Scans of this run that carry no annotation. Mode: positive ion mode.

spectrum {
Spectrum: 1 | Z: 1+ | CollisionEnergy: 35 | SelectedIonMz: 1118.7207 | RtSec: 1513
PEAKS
#1 "758.383","999"
#2 "989.672","752"
}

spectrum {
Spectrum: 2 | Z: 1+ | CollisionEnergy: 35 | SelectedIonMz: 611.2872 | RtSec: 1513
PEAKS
#1 "366.307","118"
#2 "367.308","117"
#3 "397.244","363"
#4 "398.326","677"
#5 "399.273","776"
#6 "448.472","190"
#7 "449.279","597"
#8 "450.260","999"
#9 "579.358","449"
#10 "593.329","164"
}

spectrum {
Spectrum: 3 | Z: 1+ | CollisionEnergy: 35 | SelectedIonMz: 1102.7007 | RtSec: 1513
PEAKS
#1 "485.197","164"
#2 "486.171","197"
#3 "608.436","100"
#4 "647.224","164"
#5 "648.325","321"
#6 "665.285","811"
#7 "666.317","999"
#8 "892.224","175"
#9 "1044.426","210"
#10 "1084.536","477"
}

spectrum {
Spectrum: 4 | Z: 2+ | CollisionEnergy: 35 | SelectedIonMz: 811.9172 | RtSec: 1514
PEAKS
#1 "666.964","144"
#2 "680.136","327"
#3 "680.932","500"
#4 "723.454","173"
#5 "736.749","505"
#6 "737.354","999"
#7 "737.965","304"
#8 "788.854","241"
#9 "1165.609","161"
#10 "1166.507","157"
}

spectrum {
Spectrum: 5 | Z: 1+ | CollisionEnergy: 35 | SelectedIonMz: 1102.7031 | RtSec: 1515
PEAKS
#1 "485.427","112"
#2 "486.262","184"
#3 "647.250","201"
#4 "648.319","281"
#5 "665.161","719"
#6 "666.334","999"
#7 "892.351","214"
#8 "893.409","94"
#9 "1044.429","340"
#10 "1084.472","493"
}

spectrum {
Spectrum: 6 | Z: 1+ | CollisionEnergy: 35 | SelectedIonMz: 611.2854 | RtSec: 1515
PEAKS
#1 "195.099","140"
#2 "397.255","358"
#3 "398.300","644"
#4 "399.275","727"
#5 "438.174","149"
#6 "448.262","189"
#7 "449.232","564"
#8 "450.204","999"
#9 "579.266","394"
#10 "593.260","249"
}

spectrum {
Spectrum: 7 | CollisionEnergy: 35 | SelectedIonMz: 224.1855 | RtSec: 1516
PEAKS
#1 "182.926","173"
#2 "207.094","999"
#3 "208.108","127"
}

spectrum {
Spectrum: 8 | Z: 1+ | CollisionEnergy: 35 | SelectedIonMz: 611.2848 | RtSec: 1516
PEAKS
#1 "195.068","139"
#2 "397.209","317"
#3 "398.215","608"
#4 "399.204","861"
#5 "438.127","146"
#6 "448.207","143"
#7 "449.242","600"
#8 "450.262","999"
#9 "579.220","469"
#10 "593.331","208"
}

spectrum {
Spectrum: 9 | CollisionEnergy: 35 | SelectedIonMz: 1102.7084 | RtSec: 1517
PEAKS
#1 "486.311","190"
#2 "608.331","122"
#3 "647.273","220"
#4 "648.377","420"
#5 "665.213","837"
#6 "666.322","999"
#7 "892.460","170"
#8 "989.439","128"
#9 "1044.406","343"
#10 "1084.647","458"
}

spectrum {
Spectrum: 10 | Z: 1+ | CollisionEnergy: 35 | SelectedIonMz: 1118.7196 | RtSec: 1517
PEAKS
#1 "467.465","415"
#2 "576.518","885"
#3 "667.662","383"
#4 "697.833","309"
#5 "782.656","381"
#6 "836.541","437"
#7 "888.172","999"
#8 "959.054","349"
#9 "1001.695","299"
#10 "1100.498","729"
}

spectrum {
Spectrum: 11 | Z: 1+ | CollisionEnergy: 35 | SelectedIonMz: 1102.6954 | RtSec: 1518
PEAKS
#1 "485.374","152"
#2 "486.380","238"
#3 "607.241","97"
#4 "647.398","223"
#5 "648.409","246"
#6 "665.234","775"
#7 "666.366","999"
#8 "892.448","129"
#9 "1044.344","332"
#10 "1084.636","529"
}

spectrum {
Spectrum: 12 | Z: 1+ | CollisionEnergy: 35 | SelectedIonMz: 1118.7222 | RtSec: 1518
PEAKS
#1 "486.505","217"
#2 "896.634","271"
#3 "956.126","144"
#4 "988.138","278"
#5 "1034.151","245"
#6 "1058.454","603"
#7 "1074.630","999"
}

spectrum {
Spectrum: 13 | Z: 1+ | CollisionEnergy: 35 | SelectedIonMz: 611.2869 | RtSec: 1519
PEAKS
#1 "195.162","175"
#2 "367.235","124"
#3 "397.262","370"
#4 "398.264","718"
#5 "399.236","909"
#6 "448.353","230"
#7 "449.245","665"
#8 "450.214","999"
#9 "579.268","490"
#10 "593.276","188"
}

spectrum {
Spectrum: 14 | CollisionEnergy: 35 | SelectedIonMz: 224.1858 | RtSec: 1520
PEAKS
#1 "183.031","242"
#2 "187.993","25"
#3 "189.015","36"
#4 "197.182","37"
#5 "206.054","48"
#6 "207.128","999"
#7 "208.140","328"
}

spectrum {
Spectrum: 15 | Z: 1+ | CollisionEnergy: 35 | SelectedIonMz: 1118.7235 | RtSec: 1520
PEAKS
#1 "372.355","511"
#2 "681.291","399"
#3 "707.690","734"
#4 "826.805","809"
#5 "936.269","999"
#6 "943.563","742"
#7 "1057.624","647"
#8 "1082.057","335"
}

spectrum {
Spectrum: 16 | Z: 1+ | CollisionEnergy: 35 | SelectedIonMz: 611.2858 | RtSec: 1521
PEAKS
#1 "195.122","148"
#2 "397.239","428"
#3 "398.224","649"
#4 "399.315","992"
#5 "438.249","160"
#6 "448.171","182"
#7 "449.214","676"
#8 "450.324","999"
#9 "579.360","486"
#10 "593.292","247"
}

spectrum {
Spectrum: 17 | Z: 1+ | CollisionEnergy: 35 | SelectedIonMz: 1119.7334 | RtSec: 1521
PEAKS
#1 "442.441","181"
#2 "576.153","999"
#3 "619.314","459"
#4 "649.436","162"
#5 "718.557","271"
#6 "865.498","169"
#7 "971.400","213"
#8 "983.403","256"
#9 "1101.857","543"
}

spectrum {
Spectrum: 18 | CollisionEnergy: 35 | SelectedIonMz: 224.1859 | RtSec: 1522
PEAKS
#1 "161.076","31"
#2 "183.092","242"
#3 "196.052","25"
#4 "196.983","76"
#5 "207.052","999"
#6 "208.114","341"
#7 "215.236","27"
}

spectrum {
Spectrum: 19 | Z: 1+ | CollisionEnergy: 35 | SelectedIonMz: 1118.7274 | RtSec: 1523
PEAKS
#1 "565.015","51"
#2 "584.294","106"
#3 "630.851","247"
#4 "778.333","159"
#5 "978.267","527"
#6 "1054.929","91"
#7 "1094.004","999"
#8 "1101.302","183"
#9 "1104.439","269"
}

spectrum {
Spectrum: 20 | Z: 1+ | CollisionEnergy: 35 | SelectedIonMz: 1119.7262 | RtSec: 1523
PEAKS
#1 "635.338","302"
#2 "667.604","251"
#3 "829.168","701"
#4 "957.241","999"
#5 "981.954","286"
#6 "985.443","135"
#7 "1043.911","313"
#8 "1066.079","90"
}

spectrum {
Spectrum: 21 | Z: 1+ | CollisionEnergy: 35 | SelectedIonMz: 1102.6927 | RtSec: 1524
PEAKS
#1 "485.292","186"
#2 "486.234","171"
#3 "608.344","104"
#4 "647.208","186"
#5 "648.256","300"
#6 "665.218","611"
#7 "666.231","999"
#8 "971.399","117"
#9 "1044.411","254"
#10 "1084.546","472"
}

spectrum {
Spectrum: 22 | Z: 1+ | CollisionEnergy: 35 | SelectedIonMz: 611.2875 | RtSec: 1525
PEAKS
#1 "195.187","137"
#2 "397.241","358"
#3 "398.248","715"
#4 "399.270","877"
#5 "438.297","163"
#6 "448.253","201"
#7 "449.264","608"
#8 "450.249","999"
#9 "579.343","431"
#10 "593.336","187"
}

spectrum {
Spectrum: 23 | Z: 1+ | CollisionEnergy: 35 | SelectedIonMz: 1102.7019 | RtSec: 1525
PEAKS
#1 "485.243","107"
#2 "486.258","301"
#3 "608.352","96"
#4 "647.254","185"
#5 "648.319","343"
#6 "665.217","631"
#7 "666.255","999"
#8 "892.541","94"
#9 "1044.358","270"
#10 "1084.533","416"
}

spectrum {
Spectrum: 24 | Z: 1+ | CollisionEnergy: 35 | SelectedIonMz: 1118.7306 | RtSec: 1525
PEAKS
#1 "776.971","703"
#2 "833.141","388"
#3 "960.733","247"
#4 "1032.487","999"
#5 "1055.572","685"
#6 "1100.787","546"
}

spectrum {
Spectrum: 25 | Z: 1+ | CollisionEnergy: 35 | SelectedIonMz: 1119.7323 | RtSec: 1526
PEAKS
#1 "739.384","844"
#2 "868.405","363"
#3 "987.449","484"
#4 "1090.571","999"
}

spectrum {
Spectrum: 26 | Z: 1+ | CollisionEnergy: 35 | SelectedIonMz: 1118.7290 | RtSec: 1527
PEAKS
#1 "517.462","111"
#2 "624.456","759"
#3 "662.151","317"
#4 "679.489","151"
#5 "682.231","89"
#6 "730.710","246"
#7 "885.217","342"
#8 "1028.675","999"
#9 "1074.379","70"
}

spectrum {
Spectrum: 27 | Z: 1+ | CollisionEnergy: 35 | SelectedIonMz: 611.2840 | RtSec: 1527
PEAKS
#1 "195.021","116"
#2 "397.248","382"
#3 "398.342","664"
#4 "399.249","741"
#5 "437.259","102"
#6 "448.279","172"
#7 "449.259","611"
#8 "450.225","999"
#9 "579.271","426"
#10 "593.363","183"
}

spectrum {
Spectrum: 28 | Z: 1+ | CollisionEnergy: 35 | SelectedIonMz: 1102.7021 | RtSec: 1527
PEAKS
#1 "339.383","73"
#2 "485.456","165"
#3 "486.368","211"
#4 "647.358","117"
#5 "648.301","245"
#6 "665.283","585"
#7 "666.330","999"
#8 "892.416","84"
#9 "1044.476","209"
#10 "1084.570","409"
}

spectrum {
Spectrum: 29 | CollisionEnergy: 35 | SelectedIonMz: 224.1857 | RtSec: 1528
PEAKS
#1 "153.199","31"
#2 "160.091","39"
#3 "162.063","29"
#4 "178.107","50"
#5 "183.027","112"
#6 "188.095","49"
#7 "197.050","85"
#8 "198.908","49"
#9 "206.994","999"
#10 "207.943","231"
}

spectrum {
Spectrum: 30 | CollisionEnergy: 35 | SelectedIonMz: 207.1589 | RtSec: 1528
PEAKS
#1 "89.060","222"
#2 "133.057","521"
#3 "145.068","297"
#4 "151.094","999"
#5 "189.170","33"
#6 "190.096","94"
}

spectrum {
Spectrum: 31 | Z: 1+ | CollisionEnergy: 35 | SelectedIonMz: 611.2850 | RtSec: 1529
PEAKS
#1 "195.042","113"
#2 "196.148","115"
#3 "397.246","346"
#4 "398.229","584"
#5 "399.214","836"
#6 "448.300","212"
#7 "449.216","534"
#8 "450.277","999"
#9 "579.454","354"
#10 "593.318","185"
}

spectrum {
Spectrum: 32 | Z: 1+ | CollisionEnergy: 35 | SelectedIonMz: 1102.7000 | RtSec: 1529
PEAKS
#1 "485.402","99"
#2 "486.240","129"
#3 "607.557","101"
#4 "608.247","108"
#5 "647.177","144"
#6 "648.172","334"
#7 "665.230","576"
#8 "666.331","999"
#9 "1044.341","307"
#10 "1084.570","418"
}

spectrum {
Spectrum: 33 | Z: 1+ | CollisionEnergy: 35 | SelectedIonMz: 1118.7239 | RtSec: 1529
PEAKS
#1 "486.300","159"
#2 "602.513","249"
#3 "647.502","131"
#4 "675.268","999"
#5 "682.570","485"
#6 "746.333","248"
#7 "956.469","566"
#8 "1073.043","305"
#9 "1087.057","550"
}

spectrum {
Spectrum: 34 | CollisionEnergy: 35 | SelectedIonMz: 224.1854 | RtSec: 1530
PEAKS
#1 "161.138","40"
#2 "182.940","75"
#3 "188.051","54"
#4 "188.981","71"
#5 "190.048","59"
#6 "196.051","92"
#7 "200.146","43"
#8 "207.120","999"
#9 "208.122","333"
#10 "214.770","58"
}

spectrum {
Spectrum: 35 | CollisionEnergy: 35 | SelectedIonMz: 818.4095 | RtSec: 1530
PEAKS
#1 "472.301","80"
#2 "666.049","203"
#3 "679.996","570"
#4 "687.672","83"
#5 "722.321","77"
#6 "736.605","799"
#7 "744.212","83"
#8 "778.013","562"
#9 "786.622","999"
#10 "801.082","162"
}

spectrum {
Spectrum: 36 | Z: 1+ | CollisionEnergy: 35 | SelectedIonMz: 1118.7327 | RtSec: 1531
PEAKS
#1 "480.477","937"
#2 "663.248","651"
#3 "875.245","763"
#4 "955.867","938"
#5 "1100.736","999"
}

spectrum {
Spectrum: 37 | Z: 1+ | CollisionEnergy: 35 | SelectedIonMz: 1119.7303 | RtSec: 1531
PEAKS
#1 "399.039","246"
#2 "682.397","999"
#3 "837.603","138"
#4 "886.786","158"
#5 "985.200","373"
#6 "1029.438","953"
#7 "1087.407","291"
}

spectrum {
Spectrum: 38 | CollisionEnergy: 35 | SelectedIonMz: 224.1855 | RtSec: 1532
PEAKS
#1 "153.129","55"
#2 "161.017","108"
#3 "183.004","118"
#4 "193.015","49"
#5 "197.046","118"
#6 "198.991","60"
#7 "200.993","41"
#8 "205.787","58"
#9 "207.126","999"
#10 "208.182","256"
}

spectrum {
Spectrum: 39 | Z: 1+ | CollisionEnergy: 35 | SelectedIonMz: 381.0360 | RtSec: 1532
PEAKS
#1 "311.986","315"
#2 "312.992","999"
}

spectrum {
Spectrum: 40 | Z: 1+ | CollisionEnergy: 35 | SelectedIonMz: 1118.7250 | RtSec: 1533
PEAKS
#1 "595.539","130"
#2 "634.296","210"
#3 "682.366","45"
#4 "775.967","105"
#5 "805.441","202"
#6 "824.175","263"
#7 "926.546","153"
#8 "961.117","999"
#9 "986.482","138"
}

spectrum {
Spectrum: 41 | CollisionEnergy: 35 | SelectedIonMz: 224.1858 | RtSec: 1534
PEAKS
#1 "160.986","75"
#2 "182.988","259"
#3 "188.235","57"
#4 "192.967","64"
#5 "196.220","118"
#6 "196.996","77"
#7 "205.992","94"
#8 "207.129","999"
#9 "208.089","336"
#10 "210.180","84"
}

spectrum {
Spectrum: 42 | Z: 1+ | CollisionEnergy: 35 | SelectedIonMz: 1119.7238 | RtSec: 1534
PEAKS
#1 "456.254","999"
#2 "813.882","426"
#3 "831.481","663"
#4 "895.957","466"
#5 "957.539","165"
#6 "1015.251","378"
#7 "1021.017","467"
#8 "1076.282","828"
}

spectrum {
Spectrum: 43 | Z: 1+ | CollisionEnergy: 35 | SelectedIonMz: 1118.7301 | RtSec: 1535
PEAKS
#1 "394.441","428"
#2 "464.452","999"
#3 "681.841","160"
#4 "837.533","181"
#5 "956.708","395"
#6 "1004.502","778"
#7 "1055.332","137"
#8 "1058.489","458"
#9 "1074.339","357"
}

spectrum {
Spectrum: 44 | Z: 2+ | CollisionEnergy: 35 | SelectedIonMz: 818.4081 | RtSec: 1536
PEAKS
#1 "666.087","181"
#2 "680.101","527"
#3 "736.242","544"
#4 "736.881","311"
#5 "744.236","184"
#6 "777.732","310"
#7 "778.385","218"
#8 "786.616","999"
#9 "801.504","189"
#10 "1164.535","480"
}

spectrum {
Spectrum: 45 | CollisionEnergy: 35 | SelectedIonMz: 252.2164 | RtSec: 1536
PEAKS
#1 "89.060","28"
#2 "134.098","27"
#3 "196.141","62"
#4 "207.149","999"
#5 "234.156","47"
}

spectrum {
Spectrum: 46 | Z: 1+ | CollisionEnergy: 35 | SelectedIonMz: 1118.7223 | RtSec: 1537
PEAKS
#1 "646.543","182"
#2 "794.667","846"
#3 "938.575","163"
#4 "1005.720","358"
#5 "1019.932","732"
#6 "1060.006","999"
#7 "1060.801","92"
#8 "1100.633","729"
}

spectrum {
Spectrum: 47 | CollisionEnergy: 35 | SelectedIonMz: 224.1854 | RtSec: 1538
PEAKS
#1 "154.061","127"
#2 "183.058","71"
#3 "187.148","109"
#4 "190.097","80"
#5 "196.019","156"
#6 "197.024","149"
#7 "199.094","57"
#8 "207.187","999"
#9 "208.135","167"
#10 "210.188","117"
}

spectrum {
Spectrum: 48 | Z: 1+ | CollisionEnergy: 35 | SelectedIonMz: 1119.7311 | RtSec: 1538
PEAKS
#1 "663.214","762"
#2 "795.432","229"
#3 "914.801","273"
#4 "962.611","153"
#5 "990.357","735"
#6 "1003.514","870"
#7 "1021.236","994"
#8 "1060.620","122"
#9 "1082.969","703"
#10 "1101.279","999"
}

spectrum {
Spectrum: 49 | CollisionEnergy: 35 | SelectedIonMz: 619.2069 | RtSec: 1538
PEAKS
#1 "295.030","867"
#2 "379.139","608"
#3 "452.816","420"
#4 "456.862","999"
#5 "501.237","944"
#6 "519.093","820"
#7 "529.696","555"
#8 "537.511","787"
#9 "551.042","700"
#10 "601.341","845"
}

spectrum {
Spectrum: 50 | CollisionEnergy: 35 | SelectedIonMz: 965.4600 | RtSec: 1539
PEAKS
#1 "463.339","231"
#2 "729.053","503"
#3 "803.412","251"
#4 "880.659","351"
#5 "887.299","332"
#6 "917.426","236"
#7 "921.316","517"
#8 "933.403","570"
#9 "946.539","272"
#10 "947.281","999"
}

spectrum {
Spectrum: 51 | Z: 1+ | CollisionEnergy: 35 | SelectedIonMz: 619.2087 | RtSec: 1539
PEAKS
#1 "295.068","545"
#2 "309.232","568"
#3 "401.477","430"
#4 "489.043","650"
#5 "512.378","419"
#6 "519.032","412"
#7 "536.958","999"
#8 "550.872","537"
#9 "600.578","735"
#10 "601.520","998"
}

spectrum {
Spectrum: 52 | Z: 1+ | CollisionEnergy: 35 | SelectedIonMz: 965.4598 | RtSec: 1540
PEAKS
#1 "460.082","381"
#2 "464.487","601"
#3 "523.042","432"
#4 "669.478","406"
#5 "749.258","374"
#6 "749.889","739"
#7 "785.448","690"
#8 "929.210","746"
#9 "943.704","579"
#10 "945.110","999"
}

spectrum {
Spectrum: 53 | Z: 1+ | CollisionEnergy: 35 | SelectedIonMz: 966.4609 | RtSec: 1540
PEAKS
#1 "466.378","352"
#2 "590.772","510"
#3 "740.262","331"
#4 "769.138","539"
#5 "795.254","672"
#6 "804.302","999"
#7 "852.614","586"
#8 "917.381","372"
#9 "930.015","698"
#10 "940.965","561"
}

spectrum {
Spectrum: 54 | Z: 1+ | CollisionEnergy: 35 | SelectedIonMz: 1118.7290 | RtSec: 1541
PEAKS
#1 "531.375","340"
#2 "609.417","655"
#3 "658.116","314"
#4 "767.452","458"
#5 "887.084","444"
#6 "1000.337","139"
#7 "1004.680","257"
#8 "1005.444","180"
#9 "1020.046","999"
#10 "1061.577","101"
}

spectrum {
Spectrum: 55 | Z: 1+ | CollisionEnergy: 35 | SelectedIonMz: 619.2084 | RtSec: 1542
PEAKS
#1 "308.146","658"
#2 "393.328","375"
#3 "471.405","310"
#4 "501.143","350"
#5 "519.073","719"
#6 "537.186","465"
#7 "551.007","304"
#8 "559.204","999"
#9 "587.216","360"
#10 "601.482","451"
}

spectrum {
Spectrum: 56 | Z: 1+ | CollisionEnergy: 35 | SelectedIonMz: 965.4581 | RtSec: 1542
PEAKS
#1 "613.525","234"
#2 "677.343","225"
#3 "766.695","473"
#4 "785.592","750"
#5 "803.220","259"
#6 "809.261","720"
#7 "836.094","739"
#8 "839.330","820"
#9 "947.156","880"
#10 "951.699","999"
}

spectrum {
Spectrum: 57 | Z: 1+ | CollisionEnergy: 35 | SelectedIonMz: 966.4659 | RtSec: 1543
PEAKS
#1 "320.035","366"
#2 "685.618","288"
#3 "801.751","748"
#4 "803.713","456"
#5 "804.348","362"
#6 "852.481","999"
#7 "880.778","716"
#8 "888.681","406"
#9 "930.291","310"
#10 "933.995","513"
}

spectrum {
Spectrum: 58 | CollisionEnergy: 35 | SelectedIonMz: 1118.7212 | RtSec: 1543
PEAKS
#1 "704.435","164"
#2 "919.347","252"
#3 "926.655","448"
#4 "956.552","924"
#5 "1004.276","175"
#6 "1019.805","460"
#7 "1020.441","999"
#8 "1100.501","181"
}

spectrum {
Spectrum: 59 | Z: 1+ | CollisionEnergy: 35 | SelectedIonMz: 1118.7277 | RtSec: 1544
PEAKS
#1 "404.293","133"
#2 "525.193","632"
#3 "762.211","196"
#4 "794.381","999"
#5 "913.735","221"
#6 "956.159","851"
#7 "1074.776","192"
#8 "1099.719","200"
}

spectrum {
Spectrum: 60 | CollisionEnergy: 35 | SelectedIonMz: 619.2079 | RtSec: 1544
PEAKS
#1 "407.177","304"
#2 "425.097","358"
#3 "428.288","249"
#4 "457.026","516"
#5 "479.320","289"
#6 "537.370","470"
#7 "573.422","568"
#8 "587.172","999"
#9 "601.334","361"
#10 "603.095","345"
}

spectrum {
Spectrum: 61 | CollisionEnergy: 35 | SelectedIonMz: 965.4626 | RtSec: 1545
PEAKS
#1 "316.917","151"
#2 "463.508","133"
#3 "478.790","148"
#4 "623.561","150"
#5 "655.452","117"
#6 "802.915","517"
#7 "827.729","300"
#8 "935.001","999"
#9 "942.781","230"
#10 "947.315","982"
}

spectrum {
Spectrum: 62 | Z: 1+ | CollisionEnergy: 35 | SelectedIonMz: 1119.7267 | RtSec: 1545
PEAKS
#1 "682.325","56"
#2 "795.676","409"
#3 "957.616","999"
#4 "1007.290","100"
#5 "1019.378","557"
#6 "1069.297","110"
#7 "1087.273","419"
#8 "1091.243","619"
#9 "1100.957","126"
}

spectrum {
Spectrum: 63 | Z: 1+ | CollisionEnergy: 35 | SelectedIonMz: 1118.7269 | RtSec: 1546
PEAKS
#1 "794.363","999"
#2 "909.732","250"
#3 "955.959","371"
#4 "956.656","769"
#5 "1046.521","206"
#6 "1081.735","244"
#7 "1082.699","198"
}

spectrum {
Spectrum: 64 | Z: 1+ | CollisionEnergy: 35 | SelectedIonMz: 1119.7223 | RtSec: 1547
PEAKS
#1 "423.170","214"
#2 "688.363","88"
#3 "722.371","65"
#4 "793.627","120"
#5 "837.858","999"
#6 "957.201","574"
#7 "1075.630","511"
#8 "1100.912","583"
#9 "1101.627","317"
}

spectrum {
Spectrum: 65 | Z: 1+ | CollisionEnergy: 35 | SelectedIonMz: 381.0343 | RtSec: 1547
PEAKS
#1 "312.019","306"
#2 "312.998","999"
}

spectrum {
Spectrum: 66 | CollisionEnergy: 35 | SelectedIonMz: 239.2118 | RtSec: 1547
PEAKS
#1 "121.067","249"
#2 "131.169","460"
#3 "133.085","385"
#4 "169.099","429"
#5 "173.041","212"
#6 "183.093","369"
#7 "197.058","245"
#8 "210.096","607"
#9 "211.164","516"
#10 "221.134","999"
}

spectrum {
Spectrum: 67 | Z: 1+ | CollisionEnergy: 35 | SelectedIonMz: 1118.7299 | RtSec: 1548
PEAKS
#1 "648.444","76"
#2 "663.402","541"
#3 "794.427","789"
#4 "840.661","392"
#5 "920.250","240"
#6 "956.339","999"
#7 "972.486","489"
}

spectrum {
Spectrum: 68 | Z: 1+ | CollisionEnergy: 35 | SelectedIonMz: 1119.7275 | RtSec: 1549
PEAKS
#1 "535.265","293"
#2 "680.719","536"
#3 "875.465","781"
#4 "935.300","401"
#5 "947.338","763"
#6 "1033.769","243"
#7 "1059.476","175"
#8 "1075.513","354"
#9 "1101.410","999"
}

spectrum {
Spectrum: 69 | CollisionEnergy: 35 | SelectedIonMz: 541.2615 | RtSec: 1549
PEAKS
#1 "404.796","90"
#2 "456.189","59"
#3 "474.717","43"
#4 "482.006","121"
#5 "491.319","999"
#6 "497.722","231"
#7 "498.592","98"
#8 "509.711","571"
#9 "525.690","446"
#10 "529.318","67"
}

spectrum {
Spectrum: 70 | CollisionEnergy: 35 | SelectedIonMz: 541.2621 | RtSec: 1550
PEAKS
#1 "404.934","121"
#2 "456.152","113"
#3 "481.940","196"
#4 "489.150","82"
#5 "491.407","999"
#6 "497.784","382"
#7 "509.845","653"
#8 "525.664","424"
#9 "528.920","69"
#10 "533.519","67"
}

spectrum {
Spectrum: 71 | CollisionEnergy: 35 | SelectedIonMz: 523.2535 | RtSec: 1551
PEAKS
#1 "173.176","87"
#2 "215.093","85"
#3 "239.278","44"
#4 "257.147","96"
#5 "275.246","999"
#6 "429.800","33"
#7 "461.177","76"
#8 "487.252","96"
#9 "504.546","84"
#10 "505.283","178"
}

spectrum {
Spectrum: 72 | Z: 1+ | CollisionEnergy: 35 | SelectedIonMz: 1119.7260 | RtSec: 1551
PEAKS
#1 "492.118","192"
#2 "535.526","433"
#3 "685.101","527"
#4 "745.562","384"
#5 "794.164","289"
#6 "910.467","219"
#7 "911.326","495"
#8 "957.665","242"
#9 "1019.135","201"
#10 "1046.689","999"
}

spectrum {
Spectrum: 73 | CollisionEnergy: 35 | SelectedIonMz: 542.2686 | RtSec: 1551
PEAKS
#1 "451.797","164"
#2 "452.813","166"
#3 "491.358","329"
#4 "492.121","999"
#5 "498.160","207"
#6 "505.965","163"
#7 "510.114","485"
#8 "510.934","345"
#9 "524.204","357"
#10 "526.738","846"
}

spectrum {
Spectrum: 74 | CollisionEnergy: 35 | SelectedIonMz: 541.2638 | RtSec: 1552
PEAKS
#1 "404.922","100"
#2 "456.311","187"
#3 "474.774","141"
#4 "482.089","206"
#5 "491.344","999"
#6 "497.872","563"
#7 "509.679","939"
#8 "524.438","114"
#9 "525.668","901"
#10 "529.188","113"
}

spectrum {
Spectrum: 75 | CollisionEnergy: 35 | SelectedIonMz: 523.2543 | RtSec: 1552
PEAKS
#1 "173.223","84"
#2 "187.217","37"
#3 "201.190","59"
#4 "257.139","103"
#5 "275.246","999"
#6 "361.180","41"
#7 "443.282","76"
#8 "461.200","47"
#9 "486.948","67"
#10 "505.122","260"
}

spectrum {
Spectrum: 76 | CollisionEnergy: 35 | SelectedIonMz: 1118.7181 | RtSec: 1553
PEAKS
#1 "666.142","550"
#2 "890.329","638"
#3 "1020.783","465"
#4 "1058.772","210"
#5 "1073.901","999"
#6 "1082.157","575"
#7 "1101.043","557"
}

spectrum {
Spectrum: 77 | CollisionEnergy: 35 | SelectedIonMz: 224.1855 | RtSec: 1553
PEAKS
#1 "153.199","94"
#2 "154.190","369"
#3 "159.008","111"
#4 "161.161","110"
#5 "183.057","287"
#6 "188.982","135"
#7 "190.072","86"
#8 "196.994","166"
#9 "207.178","999"
#10 "208.115","279"
}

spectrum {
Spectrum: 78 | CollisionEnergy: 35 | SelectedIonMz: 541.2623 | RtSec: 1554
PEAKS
#1 "456.231","131"
#2 "481.985","149"
#3 "483.904","67"
#4 "491.306","999"
#5 "497.714","217"
#6 "498.378","160"
#7 "519.429","65"
#8 "524.841","142"
#9 "525.616","409"
#10 "529.445","65"
}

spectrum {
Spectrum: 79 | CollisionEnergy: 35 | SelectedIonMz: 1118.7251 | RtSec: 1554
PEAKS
#1 "764.115","72"
#2 "852.583","307"
#3 "891.420","213"
#4 "938.388","773"
#5 "957.310","358"
#6 "1028.516","999"
}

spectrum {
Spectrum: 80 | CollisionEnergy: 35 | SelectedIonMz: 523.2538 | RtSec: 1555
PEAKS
#1 "173.132","55"
#2 "201.085","67"
#3 "257.263","143"
#4 "275.127","999"
#5 "361.206","160"
#6 "365.239","58"
#7 "487.278","60"
#8 "504.887","105"
#9 "505.490","90"
#10 "513.959","59"
}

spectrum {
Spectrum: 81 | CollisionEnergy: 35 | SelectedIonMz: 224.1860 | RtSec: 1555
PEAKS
#1 "158.800","47"
#2 "161.093","228"
#3 "178.051","62"
#4 "182.079","109"
#5 "183.047","185"
#6 "189.077","68"
#7 "196.974","102"
#8 "207.128","999"
#9 "208.178","534"
#10 "209.096","64"
}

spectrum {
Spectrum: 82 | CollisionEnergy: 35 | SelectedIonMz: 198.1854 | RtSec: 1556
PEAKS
#1 "67.080","344"
#2 "69.097","771"
#3 "79.092","421"
#4 "81.043","939"
#5 "93.034","758"
#6 "107.109","999"
#7 "114.061","528"
#8 "125.145","429"
#9 "128.102","613"
#10 "180.210","349"
}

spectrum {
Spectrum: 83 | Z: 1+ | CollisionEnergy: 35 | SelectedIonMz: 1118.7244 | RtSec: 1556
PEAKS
#1 "532.234","516"
#2 "663.353","304"
#3 "794.980","162"
#4 "1060.593","250"
#5 "1100.676","999"
}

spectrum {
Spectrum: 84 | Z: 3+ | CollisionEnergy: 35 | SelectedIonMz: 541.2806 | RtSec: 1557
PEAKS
#1 "491.354","148"
#2 "497.921","42"
#3 "509.736","94"
#4 "525.586","65"
#5 "582.832","23"
#6 "680.008","59"
#7 "736.517","999"
}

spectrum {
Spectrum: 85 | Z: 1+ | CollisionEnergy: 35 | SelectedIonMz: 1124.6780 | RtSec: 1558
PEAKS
#1 "995.555","79"
#2 "1038.548","43"
#3 "1065.586","67"
#4 "1066.575","999"
#5 "1067.714","30"
#6 "1096.594","33"
#7 "1106.624","270"
}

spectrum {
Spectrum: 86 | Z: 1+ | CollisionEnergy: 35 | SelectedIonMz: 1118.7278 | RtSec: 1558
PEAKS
#1 "666.366","145"
#2 "838.706","999"
#3 "957.300","196"
#4 "1022.830","100"
#5 "1046.573","666"
#6 "1090.586","123"
}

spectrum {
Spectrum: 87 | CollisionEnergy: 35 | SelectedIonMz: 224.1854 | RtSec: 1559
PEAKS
#1 "152.005","34"
#2 "160.991","52"
#3 "165.197","38"
#4 "182.957","180"
#5 "189.089","69"
#6 "193.221","51"
#7 "196.917","328"
#8 "205.944","122"
#9 "207.079","999"
#10 "208.099","351"
}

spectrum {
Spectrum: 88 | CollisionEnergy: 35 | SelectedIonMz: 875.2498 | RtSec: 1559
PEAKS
#1 "631.627","281"
#2 "658.253","316"
#3 "659.650","209"
#4 "694.385","329"
#5 "717.256","200"
#6 "739.250","231"
#7 "839.415","295"
#8 "843.714","313"
#9 "856.928","999"
#10 "857.532","250"
}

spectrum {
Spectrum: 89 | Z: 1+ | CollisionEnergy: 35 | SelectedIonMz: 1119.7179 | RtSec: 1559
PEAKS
#1 "527.115","709"
#2 "681.489","138"
#3 "913.178","287"
#4 "933.231","999"
#5 "977.287","546"
}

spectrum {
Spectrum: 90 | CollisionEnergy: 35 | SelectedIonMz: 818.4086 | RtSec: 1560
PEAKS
#1 "665.911","174"
#2 "680.042","470"
#3 "722.730","79"
#4 "736.263","451"
#5 "736.925","258"
#6 "744.159","146"
#7 "777.991","539"
#8 "786.578","999"
#9 "800.819","95"
#10 "801.420","102"
}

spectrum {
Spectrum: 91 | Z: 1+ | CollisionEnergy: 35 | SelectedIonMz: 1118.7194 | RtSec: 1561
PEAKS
#1 "752.938","193"
#2 "1100.176","999"
}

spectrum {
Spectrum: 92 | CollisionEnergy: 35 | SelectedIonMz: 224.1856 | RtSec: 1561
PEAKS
#1 "162.181","59"
#2 "166.162","42"
#3 "183.022","247"
#4 "188.972","102"
#5 "193.035","55"
#6 "196.904","275"
#7 "199.038","67"
#8 "206.963","999"
#9 "208.027","731"
#10 "215.259","65"
}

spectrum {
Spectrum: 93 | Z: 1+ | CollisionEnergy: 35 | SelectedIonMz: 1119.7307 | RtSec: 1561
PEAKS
#1 "416.012","223"
#2 "793.296","215"
#3 "833.124","433"
#4 "849.987","233"
#5 "939.106","710"
#6 "1039.963","505"
#7 "1059.107","187"
#8 "1101.059","999"
}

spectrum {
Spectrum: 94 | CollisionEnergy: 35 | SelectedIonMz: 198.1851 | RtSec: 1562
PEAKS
#1 "68.987","491"
#2 "72.035","177"
#3 "81.039","559"
#4 "83.101","701"
#5 "93.127","494"
#6 "95.090","463"
#7 "97.019","999"
#8 "107.125","552"
#9 "111.148","258"
#10 "128.170","225"
}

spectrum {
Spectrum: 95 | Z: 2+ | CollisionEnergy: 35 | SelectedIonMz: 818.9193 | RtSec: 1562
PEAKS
#1 "680.051","465"
#2 "736.468","707"
#3 "777.871","409"
#4 "778.602","210"
#5 "786.628","999"
#6 "787.580","198"
#7 "801.137","193"
#8 "1065.385","149"
#9 "1164.528","382"
#10 "1165.546","201"
}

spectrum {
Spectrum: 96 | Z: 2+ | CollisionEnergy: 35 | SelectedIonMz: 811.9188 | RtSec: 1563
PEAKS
#1 "666.876","139"
#2 "680.665","684"
#3 "681.440","188"
#4 "723.411","154"
#5 "736.883","764"
#6 "737.545","999"
#7 "788.996","519"
#8 "794.354","152"
#9 "1165.507","170"
#10 "1166.568","250"
}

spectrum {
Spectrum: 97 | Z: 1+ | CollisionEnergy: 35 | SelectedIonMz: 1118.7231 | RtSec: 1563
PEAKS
#1 "689.128","999"
#2 "836.869","906"
#3 "1088.810","639"
#4 "1101.300","812"
}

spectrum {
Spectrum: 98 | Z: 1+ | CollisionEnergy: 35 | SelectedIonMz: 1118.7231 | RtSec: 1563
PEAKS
#1 "666.360","249"
#2 "681.077","237"
#3 "761.049","708"
#4 "795.557","623"
#5 "797.676","274"
#6 "837.216","468"
#7 "938.323","522"
#8 "956.660","184"
#9 "1073.629","999"
#10 "1090.118","254"
}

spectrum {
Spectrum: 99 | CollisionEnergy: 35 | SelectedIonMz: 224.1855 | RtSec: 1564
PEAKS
#1 "159.187","89"
#2 "160.898","86"
#3 "175.096","62"
#4 "182.952","173"
#5 "189.097","215"
#6 "193.143","74"
#7 "197.073","145"
#8 "207.042","999"
#9 "208.094","513"
#10 "210.073","60"
}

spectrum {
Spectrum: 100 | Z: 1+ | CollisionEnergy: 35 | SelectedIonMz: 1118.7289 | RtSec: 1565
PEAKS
#1 "485.217","666"
#2 "682.370","828"
#3 "693.034","502"
#4 "721.513","835"
#5 "821.746","426"
#6 "889.430","568"
#7 "891.637","999"
#8 "1048.231","756"
#9 "1074.614","750"
#10 "1100.840","519"
}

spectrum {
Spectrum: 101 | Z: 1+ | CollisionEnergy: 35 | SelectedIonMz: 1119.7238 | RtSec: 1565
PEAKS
#1 "902.962","348"
#2 "988.551","195"
#3 "1101.520","999"
}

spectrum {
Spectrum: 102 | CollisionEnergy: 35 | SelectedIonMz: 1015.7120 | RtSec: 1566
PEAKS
#1 "485.378","437"
#2 "550.373","322"
#3 "560.318","689"
#4 "570.250","760"
#5 "635.435","296"
#6 "838.220","882"
#7 "854.477","999"
#8 "907.982","526"
#9 "982.753","959"
#10 "998.347","390"
}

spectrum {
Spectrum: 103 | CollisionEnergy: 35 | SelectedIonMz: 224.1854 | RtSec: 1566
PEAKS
#1 "151.933","77"
#2 "154.177","74"
#3 "158.962","70"
#4 "178.078","194"
#5 "182.866","228"
#6 "196.924","156"
#7 "198.906","128"
#8 "206.176","130"
#9 "207.128","999"
#10 "208.084","575"
}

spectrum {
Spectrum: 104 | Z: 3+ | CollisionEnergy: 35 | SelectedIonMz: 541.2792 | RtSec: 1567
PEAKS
#1 "491.338","135"
#2 "497.859","39"
#3 "509.748","74"
#4 "525.579","60"
#5 "679.763","35"
#6 "736.562","999"
}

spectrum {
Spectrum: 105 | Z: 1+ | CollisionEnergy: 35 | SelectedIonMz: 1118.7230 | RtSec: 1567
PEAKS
#1 "357.088","180"
#2 "682.177","254"
#3 "709.522","361"
#4 "792.642","208"
#5 "793.317","999"
#6 "795.560","133"
#7 "956.208","273"
#8 "1063.381","238"
#9 "1072.365","150"
#10 "1082.709","284"
}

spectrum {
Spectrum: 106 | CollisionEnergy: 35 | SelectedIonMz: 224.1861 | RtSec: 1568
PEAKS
#1 "152.980","50"
#2 "154.111","60"
#3 "182.937","151"
#4 "187.043","64"
#5 "189.183","57"
#6 "190.040","45"
#7 "197.086","121"
#8 "207.076","999"
#9 "208.015","332"
#10 "210.125","77"
}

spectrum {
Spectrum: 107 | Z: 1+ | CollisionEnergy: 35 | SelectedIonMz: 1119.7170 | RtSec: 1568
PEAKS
#1 "456.064","593"
#2 "908.155","242"
#3 "912.180","277"
#4 "939.656","277"
#5 "950.534","403"
#6 "957.223","999"
}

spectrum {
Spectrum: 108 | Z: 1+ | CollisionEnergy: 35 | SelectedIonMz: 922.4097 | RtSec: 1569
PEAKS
#1 "458.557","743"
#2 "491.259","493"
#3 "548.204","557"
#4 "745.702","615"
#5 "747.636","503"
#6 "790.176","999"
#7 "791.313","540"
#8 "839.737","800"
#9 "876.608","467"
#10 "906.875","604"
}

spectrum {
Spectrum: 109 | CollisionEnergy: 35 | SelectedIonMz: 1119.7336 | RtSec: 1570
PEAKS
#1 "796.735","119"
#2 "811.353","102"
#3 "908.874","205"
#4 "938.227","34"
#5 "983.179","328"
#6 "1004.341","326"
#7 "1075.325","999"
}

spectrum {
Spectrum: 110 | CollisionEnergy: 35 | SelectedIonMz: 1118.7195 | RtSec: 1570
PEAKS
#1 "762.352","266"
#2 "793.451","594"
#3 "794.500","486"
#4 "956.642","457"
#5 "958.990","406"
#6 "974.340","999"
#7 "1005.751","473"
#8 "1010.371","636"
#9 "1064.257","627"
#10 "1082.039","667"
}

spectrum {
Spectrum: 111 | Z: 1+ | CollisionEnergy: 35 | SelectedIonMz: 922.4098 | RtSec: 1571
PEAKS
#1 "608.665","308"
#2 "652.292","325"
#3 "742.346","691"
#4 "752.486","461"
#5 "790.049","726"
#6 "791.042","349"
#7 "833.446","366"
#8 "842.740","999"
#9 "904.356","878"
#10 "905.736","366"
}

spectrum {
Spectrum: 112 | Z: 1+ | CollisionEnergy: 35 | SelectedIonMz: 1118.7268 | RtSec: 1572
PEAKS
#1 "672.668","311"
#2 "794.443","502"
#3 "938.446","367"
#4 "955.367","657"
#5 "956.316","999"
#6 "1074.645","302"
#7 "1100.731","98"
}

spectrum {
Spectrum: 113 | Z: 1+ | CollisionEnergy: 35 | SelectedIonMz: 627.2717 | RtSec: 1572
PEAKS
#1 "314.219","999"
#2 "413.367","39"
#3 "414.319","117"
#4 "415.275","86"
#5 "446.274","39"
#6 "523.293","33"
#7 "551.362","33"
#8 "591.536","50"
#9 "608.122","67"
#10 "609.267","419"
}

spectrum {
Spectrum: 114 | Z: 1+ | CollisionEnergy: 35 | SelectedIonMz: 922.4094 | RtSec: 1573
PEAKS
#1 "305.276","288"
#2 "565.824","186"
#3 "624.432","164"
#4 "677.933","217"
#5 "679.027","584"
#6 "760.289","427"
#7 "790.134","999"
#8 "852.796","217"
#9 "864.002","177"
#10 "906.420","151"
}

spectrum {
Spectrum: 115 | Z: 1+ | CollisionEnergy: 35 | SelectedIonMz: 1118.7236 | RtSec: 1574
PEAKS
#1 "387.276","276"
#2 "793.264","339"
#3 "829.408","751"
#4 "938.168","999"
#5 "956.467","171"
#6 "1032.892","210"
#7 "1074.749","140"
}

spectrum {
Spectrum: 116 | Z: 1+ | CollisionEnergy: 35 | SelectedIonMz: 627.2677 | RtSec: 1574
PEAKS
#1 "314.271","769"
#2 "414.421","115"
#3 "415.361","180"
#4 "474.229","52"
#5 "483.336","51"
#6 "497.149","45"
#7 "529.204","43"
#8 "548.177","81"
#9 "583.405","49"
#10 "609.251","999"
}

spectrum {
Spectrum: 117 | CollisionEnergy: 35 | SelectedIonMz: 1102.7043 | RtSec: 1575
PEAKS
#1 "485.232","109"
#2 "486.284","233"
#3 "647.204","227"
#4 "648.343","310"
#5 "665.244","630"
#6 "666.284","999"
#7 "971.445","94"
#8 "989.526","96"
#9 "1044.299","301"
#10 "1084.529","434"
}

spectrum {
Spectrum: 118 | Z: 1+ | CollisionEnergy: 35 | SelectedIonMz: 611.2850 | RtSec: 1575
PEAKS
#1 "195.045","116"
#2 "367.257","119"
#3 "397.256","311"
#4 "398.231","573"
#5 "399.239","817"
#6 "448.271","163"
#7 "449.263","545"
#8 "450.252","999"
#9 "579.289","427"
#10 "593.326","146"
}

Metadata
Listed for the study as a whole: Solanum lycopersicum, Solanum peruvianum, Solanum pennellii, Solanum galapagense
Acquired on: LTQ-FT (Thermo Fisher Scientific)
Run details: organism: Solanum peruvianum; cultivar: LA0372; tissue: fruit
Data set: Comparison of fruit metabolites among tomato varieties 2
